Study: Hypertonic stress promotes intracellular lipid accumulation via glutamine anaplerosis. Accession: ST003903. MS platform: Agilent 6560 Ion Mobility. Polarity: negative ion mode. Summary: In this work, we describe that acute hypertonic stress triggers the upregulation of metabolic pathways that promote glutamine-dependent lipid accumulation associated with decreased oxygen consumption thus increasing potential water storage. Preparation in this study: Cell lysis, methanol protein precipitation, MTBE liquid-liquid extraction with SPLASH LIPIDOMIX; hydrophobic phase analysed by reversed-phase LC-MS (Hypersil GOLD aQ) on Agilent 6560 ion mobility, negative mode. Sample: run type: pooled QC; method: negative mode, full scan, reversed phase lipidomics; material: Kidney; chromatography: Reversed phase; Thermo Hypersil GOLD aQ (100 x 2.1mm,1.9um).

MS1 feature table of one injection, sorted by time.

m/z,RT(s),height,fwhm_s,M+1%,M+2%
173.1855,802,1.0e4,5,-,-
172.9449,802,1.0e4,7,-,-
1436.0796,802,9.0e3,10,-,-
178.9933,802,8.6e3,7,-,-
179.7263,802,8.4e3,5,-,-
200.9034,802,7.8e3,8,-,-
654.5318,803,2.3e4,9,47,-
784.5121,803,1.6e4,10,51,-
179.2375,803,1.3e4,6,-,-
179.4817,803,1.2e4,6,-,-
1658.1520,803,1.1e4,13,112,67
185.8623,803,8.4e3,9,-,-
185.6141,803,8.2e3,10,-,-
313.0784,804,1.9e4,7,-,-
638.5384,805,8.1e3,8,-,-
772.5858,806,1.2e4,5,41,-
1473.1192,806,8.0e3,12,82,-
827.6192,807,1.3e4,8,-,-
144.9919,807,1.1e4,12,-,-
1488.1100,807,9.2e3,16,47,-
173.0454,807,9.1e3,14,-,-
785.5777,807,7.8e3,22,-,-
635.5966,808,1.0e4,30,45,-
1326.0723,809,2.5e4,10,-,-
1238.0425,809,8.2e3,8,78,-
106.4760,810,1.2e4,6,-,-
106.6754,810,9.6e3,6,-,-
1314.0907,811,2.6e4,10,87,50
1390.1260,812,2.0e4,9,100,96
834.7554,812,2.0e4,8,55,-
1102.0495,812,1.3e4,8,82,-
1252.0550,812,1.1e4,9,80,-
129.0189,812,1.0e4,39,-,-
593.5280,812,9.2e3,11,-,-
1264.0581,812,8.0e3,9,92,88
860.7710,813,2.5e4,7,60,34
1307.0835,813,1.7e4,10,47,27
624.5217,813,1.2e4,11,52,-
1416.1396,814,1.8e4,8,88,52
1468.0836,814,1.2e4,20,-,-
1322.0881,814,1.1e4,17,-,-
688.5271,814,9.7e3,16,58,-
1344.0839,815,2.3e4,7,79,46
772.5537,815,1.9e4,13,51,-
1364.1028,815,1.8e4,9,88,-
1485.1100,816,1.8e4,9,-,-
1110.0367,816,1.5e4,13,73,-
1441.1057,816,1.1e4,11,98,62
1615.1231,816,8.1e3,7,-,-
843.5994,817,1.9e4,8,-,-
868.6114,817,1.1e4,7,-,-
1515.0986,817,1.0e4,9,-,-
1450.8777,817,9.0e3,7,95,-
1321.0841,818,2.2e4,18,-,-
1675.1706,818,1.7e4,10,97,58
957.5685,818,1.4e4,10,60,-
692.6622,818,8.2e3,50,-,-
622.5249,818,7.8e3,12,-,-
719.6570,819,1.3e4,77,-,-
1679.1340,819,9.0e3,6,98,-
226.9961,820,8.9e3,58,-,-
1554.1409,821,1.6e4,22,100,79
1567.1268,821,1.4e4,10,78,49
826.5738,821,1.4e4,13,-,-
1642.1823,821,1.2e4,18,-,-
1641.1348,821,9.4e3,11,-,-
605.5860,821,8.9e3,15,-,-
1505.1125,822,1.8e4,11,-,-
1578.1103,822,1.5e4,13,96,-
781.5696,822,1.5e4,11,-,-
1495.1091,822,1.5e4,34,-,-
853.6375,822,1.2e4,24,81,-
1588.1732,822,1.2e4,26,82,-
291.0067,822,9.6e3,35,-,-
1572.1587,823,1.4e4,12,85,-
1479.1001,823,1.4e4,15,-,-
581.5264,823,1.1e4,38,-,-
820.5779,824,2.0e4,4,-,-
773.5749,824,1.4e4,8,-,-
591.5714,824,1.4e4,40,-,-
1643.1877,824,1.3e4,18,-,-
1580.1441,824,1.0e4,30,91,92
319.0023,824,7.8e3,25,-,-
1626.1983,825,1.8e4,12,100,-
689.6446,825,1.2e4,26,-,-
733.6745,825,8.3e3,27,-,-
383.0117,825,7.9e3,36,-,-
1600.1759,826,2.5e4,25,88,-
908.6025,826,2.0e4,11,51,-
1584.1565,826,2.0e4,11,-,-
924.5947,826,1.9e4,16,57,-
877.5845,826,1.9e4,11,63,-
777.7007,826,1.3e4,67,-,-
1652.2129,826,1.1e4,10,93,-
1611.1947,826,8.8e3,5,-,-
286.9977,826,8.4e3,8,-,-
807.0467,826,8.2e3,13,-,-
649.6129,827,1.7e4,22,42,-
823.5663,827,1.3e4,8,59,-
619.6009,827,8.4e3,28,-,-
629.0309,827,7.7e3,19,-,-
781.5843,828,1.2e4,7,-,-
837.6034,828,9.1e3,8,-,-
1165.7575,829,1.8e4,7,82,-
1434.1034,829,1.1e4,14,-,-
1191.7728,829,1.0e4,8,71,-
1119.7511,829,8.3e3,5,-,-
1480.1089,830,2.6e4,9,90,-
1458.1129,830,1.2e4,17,83,-
745.6121,830,8.0e3,4,-,-
826.5917,831,2.4e4,10,-,-
903.5979,831,1.9e4,11,61,-
906.6188,831,1.0e4,6,-,-
1424.0488,831,8.9e3,4,92,73
1516.1038,832,2.4e4,12,89,57
886.5795,832,1.3e4,9,-,-
862.5592,832,1.2e4,12,-,-
779.7062,832,1.1e4,64,-,-
631.6029,832,1.1e4,15,-,-
852.6127,832,1.0e4,14,-,-
715.5402,832,8.1e3,8,-,-
1280.0812,833,1.1e4,16,-,-
624.5583,833,8.6e3,6,-,-
679.6230,834,1.2e4,36,56,-
1503.1535,835,8.7e3,30,-,-
1506.1313,836,2.4e4,11,98,-
1420.1059,836,2.3e4,10,77,-
892.6406,836,1.7e4,8,57,-
1457.1100,836,1.4e4,14,-,-
1610.1923,836,1.0e4,22,98,-
1320.0847,836,1.0e4,6,-,-
1558.1546,837,2.1e4,10,106,-
564.5366,837,2.0e4,8,48,-
1406.0884,837,2.0e4,11,74,41
1585.1702,837,1.8e4,21,-,-
1493.0954,837,1.5e4,14,-,-
662.5742,837,1.5e4,8,56,-
1281.0870,837,8.3e3,13,-,-
1463.1125,837,8.2e3,12,-,-
705.6704,838,1.8e4,18,49,-
759.5643,838,1.0e4,9,-,-
854.6245,839,2.2e4,12,63,-
1540.1535,839,1.9e4,15,-,-
902.6215,839,8.6e3,8,-,-
1422.1216,841,1.7e4,9,82,-
1174.2893,841,1.5e4,6,87,58
1628.2071,841,1.1e4,26,90,-
1500.5409,841,1.0e4,5,143,-
1612.2112,841,8.0e3,12,93,-
1576.1840,842,2.3e4,12,-,-
1586.1994,842,1.8e4,15,101,-
1487.5333,842,1.3e4,5,120,-
1173.2881,842,1.2e4,5,-,-
223.0273,842,8.7e3,4,-,-
1475.0356,842,8.3e3,4,-,-
1550.1593,843,1.8e4,43,89,-
865.5928,844,1.4e4,8,-,-
1481.1526,845,1.8e4,6,107,69
1579.1767,845,1.1e4,10,-,-
1342.1200,845,8.4e3,9,100,-
1605.1900,846,1.5e4,11,58,-
731.6301,846,1.1e4,5,-,-
1443.1191,846,7.8e3,4,-,-
735.6884,848,1.5e4,59,58,-
722.6731,848,1.1e4,70,51,-
1461.1316,849,2.5e4,7,100,70
718.5390,849,2.5e4,7,42,-
1488.1436,850,2.6e4,7,68,-
908.6374,850,2.5e4,10,61,23
1487.1488,850,1.7e4,7,-,-
1504.1511,850,1.1e4,16,89,-
813.6061,851,2.3e4,17,-,-
1513.1062,851,1.4e4,4,-,-
1296.0822,851,1.4e4,8,98,42
1530.1682,851,9.2e3,21,-,-
1556.1580,851,8.3e3,8,114,-
1584.1608,851,7.9e3,6,-,-
647.6329,852,1.6e4,40,60,-
1588.2184,853,1.4e4,19,85,-
1600.1499,854,1.2e4,9,106,-
757.5846,856,1.0e4,14,-,-
1630.2322,857,2.5e4,22,96,51
1688.2003,859,2.1e4,11,103,65
1570.1951,859,8.9e3,16,-,-
1412.1619,860,9.0e3,5,83,-
578.5520,861,1.8e4,6,-,-
579.5488,861,1.1e4,7,-,-
1575.2260,862,8.8e3,8,-,-
1452.8922,863,2.4e4,9,78,47
1569.1966,863,1.6e4,16,-,-
1549.2008,863,8.2e3,8,-,-
838.5665,864,1.4e4,23,-,-
1529.1721,864,8.8e3,23,-,-
871.6195,865,2.4e4,14,-,-
649.6436,865,1.4e4,22,-,-
769.6059,865,9.3e3,5,-,-
839.6191,865,9.1e3,10,-,-
851.6010,865,8.8e3,14,-,-
1672.2399,866,1.4e4,19,98,63
897.6315,867,1.8e4,16,57,-
923.6465,867,1.6e4,18,57,-
747.6869,867,1.2e4,58,-,-
968.5818,867,8.8e3,18,-,-
849.7646,867,7.8e3,7,-,-
1584.1904,867,1.4e4,18,107,-
622.5809,867,1.4e4,8,-,-
775.5831,867,1.2e4,12,-,-
1656.2478,867,1.1e4,18,85,-
493.4986,867,9.2e3,28,-,-
848.7740,867,8.1e3,14,-,-
877.6145,868,1.6e4,17,-,-
381.0050,868,8.2e3,21,-,-
864.5736,869,1.4e4,10,-,-
801.6102,869,1.1e4,8,-,-
533.0295,869,9.1e3,12,-,-
726.6246,870,1.1e4,4,-,-
176.9981,870,8.4e3,15,-,-
910.6240,871,1.6e4,10,64,-
639.0363,871,8.5e3,13,-,-
477.0224,871,7.7e3,22,-,-
1247.3072,872,1.8e4,6,-,-
247.0002,872,9.0e3,9,-,-
363.0108,872,8.7e3,8,-,-
1248.3087,873,2.3e4,6,96,76
732.6948,873,1.1e4,20,-,-
223.0266,873,9.6e3,4,-,-
675.0410,873,8.9e3,20,-,-
579.5361,873,8.2e3,15,-,-
952.6263,873,8.0e3,15,-,-
209.0032,873,7.8e3,18,-,-
775.7232,874,1.3e4,45,-,-
395.0104,874,9.6e3,23,-,-
878.6171,874,8.8e3,13,-,-
421.0095,874,8.5e3,8,-,-
893.7824,874,8.3e3,39,-,-
349.0067,874,8.3e3,17,-,-
343.0041,874,8.0e3,6,-,-
903.6319,875,2.0e4,13,55,-
703.5471,875,1.3e4,7,-,-
549.5248,875,1.2e4,80,-,-
1526.1811,875,1.0e4,6,90,-
565.5197,875,9.6e3,10,-,-
377.0096,875,9.3e3,18,-,-
301.0055,875,9.2e3,12,-,-
335.0013,875,8.7e3,8,-,-
1044.9332,875,7.9e3,8,-,-
1474.1486,876,1.0e4,6,95,-
515.0210,876,1.0e4,22,-,-
1500.1648,876,9.3e3,5,-,-
371.0101,876,8.7e3,19,-,-
1458.1251,877,2.3e4,8,98,-
1544.1854,877,1.5e4,16,-,-
757.0453,877,9.4e3,61,-,-
299.0025,877,8.8e3,12,-,-
230.9868,877,8.5e3,13,-,-
820.6102,878,1.5e4,26,54,-
803.5654,878,1.4e4,33,-,-
1492.9235,878,1.4e4,10,85,-
1569.1963,878,1.1e4,11,-,-
369.0076,878,9.1e3,15,-,-
507.4780,878,9.0e3,37,-,-
1484.1395,879,2.0e4,10,100,-
285.0007,879,8.0e3,17,-,-
1460.1367,880,1.7e4,12,79,-
805.7388,880,1.6e4,69,63,-
692.6615,880,1.5e4,28,-,-
821.7529,881,1.5e4,51,-,-
1510.1534,881,1.2e4,8,98,-
592.5699,882,2.3e4,8,50,-
1486.1524,882,2.0e4,12,90,-
1534.8963,882,1.8e4,8,87,-
618.5832,882,1.3e4,6,-,-
644.5983,882,9.7e3,4,-,-
773.7367,882,9.2e3,6,-,-
1512.1666,883,1.3e4,11,86,-
507.5134,883,1.2e4,24,-,-
655.5630,883,1.1e4,4,-,-
1519.1748,883,1.1e4,5,-,-
681.5829,883,1.0e4,6,-,-
565.5538,883,1.0e4,43,-,-
557.0249,883,9.8e3,20,-,-
721.6695,884,2.1e4,78,-,-
1016.7254,884,1.9e4,8,59,-
673.6499,884,1.6e4,11,55,-
1462.1512,884,1.6e4,9,72,-
1135.7190,884,1.4e4,19,65,-
877.7852,884,1.3e4,72,-,-
907.0578,884,8.2e3,13,-,-
990.7098,885,2.1e4,7,64,-
1488.1668,885,1.7e4,13,76,-
1545.1798,885,8.7e3,12,-,-
917.8155,885,7.8e3,9,-,-
1514.1827,886,1.1e4,15,81,-
875.6833,887,1.6e4,11,53,-
661.6470,887,1.3e4,31,-,-
280.9972,887,1.2e4,31,-,-
505.0198,887,1.1e4,23,-,-
829.0518,887,9.6e3,44,-,-
1161.7352,887,9.5e3,12,-,-
317.0038,887,9.4e3,29,-,-
931.0615,887,8.3e3,28,-,-
919.6288,888,1.8e4,11,57,-
945.6443,888,1.0e4,5,-,-
266.9875,888,7.9e3,7,-,-
799.0512,889,9.2e3,26,-,-
155.0712,889,8.5e3,35,-,-
919.0585,889,7.9e3,14,-,-
693.6673,890,1.2e4,10,-,-
413.0118,890,1.1e4,34,-,-
850.6048,890,1.1e4,9,-,-
242.9913,890,1.1e4,8,-,-
335.0066,890,1.0e4,12,-,-
935.0619,890,8.6e3,14,-,-
910.6487,891,2.3e4,31,-,-
965.0631,891,8.7e3,13,-,-
911.6515,892,2.4e4,17,-,-
808.6184,892,1.4e4,9,-,-
759.0484,892,1.0e4,23,-,-
317.0018,892,9.7e3,6,-,-
263.0048,892,9.6e3,5,-,-
899.0575,892,9.4e3,38,-,-
305.0069,892,8.6e3,17,-,-
951.0617,892,8.0e3,12,-,-
953.0629,892,7.9e3,7,-,-
439.0144,893,1.0e4,50,-,-
377.0107,893,9.8e3,27,-,-
923.0598,893,8.7e3,25,-,-
1207.8045,894,1.2e4,4,77,-
491.0204,894,1.1e4,50,-,-
325.0030,894,1.1e4,47,-,-
274.9988,894,1.0e4,18,-,-
861.0549,894,1.0e4,41,-,-
819.0505,894,9.9e3,44,-,-
409.0119,894,9.9e3,27,-,-
977.0651,894,8.7e3,13,-,-
933.0606,894,8.4e3,29,-,-
967.0617,894,7.8e3,16,-,-
808.6628,895,2.2e4,9,57,-
875.7909,895,1.2e4,79,-,-
503.0209,895,1.1e4,58,-,-
443.0155,895,1.0e4,48,-,-
895.0565,895,1.0e4,23,-,-
859.7764,895,1.0e4,22,-,-
759.0431,895,9.8e3,64,-,-
893.0589,895,9.4e3,31,-,-
911.0600,895,8.5e3,32,-,-
941.0605,895,8.4e3,14,-,-
927.0602,895,8.3e3,13,-,-
943.0628,895,7.8e3,23,-,-
866.5919,896,2.3e4,10,51,-
847.7796,896,1.7e4,99,61,-
922.6599,896,1.6e4,8,72,-
579.5363,896,1.3e4,18,-,-
451.0173,896,1.2e4,62,-,-
709.0397,896,1.2e4,59,-,-
831.7688,896,1.1e4,22,-,-
783.0474,896,1.1e4,55,-,-
421.0139,896,1.0e4,21,-,-
621.0338,896,1.0e4,50,-,-
909.0591,896,9.7e3,29,-,-
667.0379,896,9.6e3,61,-,-
781.0484,896,9.6e3,51,-,-
667.5147,896,9.5e3,40,-,-
857.0551,896,9.5e3,63,-,-
933.8180,896,9.4e3,27,-,-
859.0533,896,9.4e3,22,-,-
935.8203,896,9.3e3,26,-,-
917.0597,896,9.2e3,30,-,-
883.0552,896,9.0e3,42,-,-
259.1186,896,8.9e3,7,-,-
939.0623,896,8.6e3,31,-,-
921.8136,896,8.6e3,24,-,-
945.0612,896,8.4e3,22,-,-
947.0628,896,8.2e3,10,-,-
896.6481,897,2.1e4,8,60,58
807.7414,897,1.6e4,44,65,-
323.0094,897,1.4e4,50,-,-
919.8222,897,1.2e4,86,-,-
304.9995,897,1.0e4,8,-,-
457.0170,897,1.0e4,57,-,-
790.7363,897,1.0e4,27,-,-
224.9984,897,1.0e4,19,-,-
891.7979,897,9.8e3,8,-,-
845.7691,897,9.6e3,25,-,-
963.8526,897,9.6e3,13,-,-
887.0551,897,9.6e3,29,-,-
841.0519,897,9.5e3,65,-,-
961.8509,897,9.0e3,6,-,-
162.9830,897,8.6e3,17,-,-
929.0600,897,8.6e3,18,-,-
905.8146,898,1.2e4,78,-,-
419.0143,898,1.1e4,55,-,-
1244.9207,898,1.1e4,47,-,-
361.0091,898,1.0e4,49,-,-
493.0207,898,1.0e4,52,-,-
759.7219,898,1.0e4,9,-,-
257.0032,898,1.0e4,21,-,-
315.0065,898,9.8e3,18,-,-
801.0493,898,9.5e3,51,-,-
347.0084,898,9.1e3,16,-,-
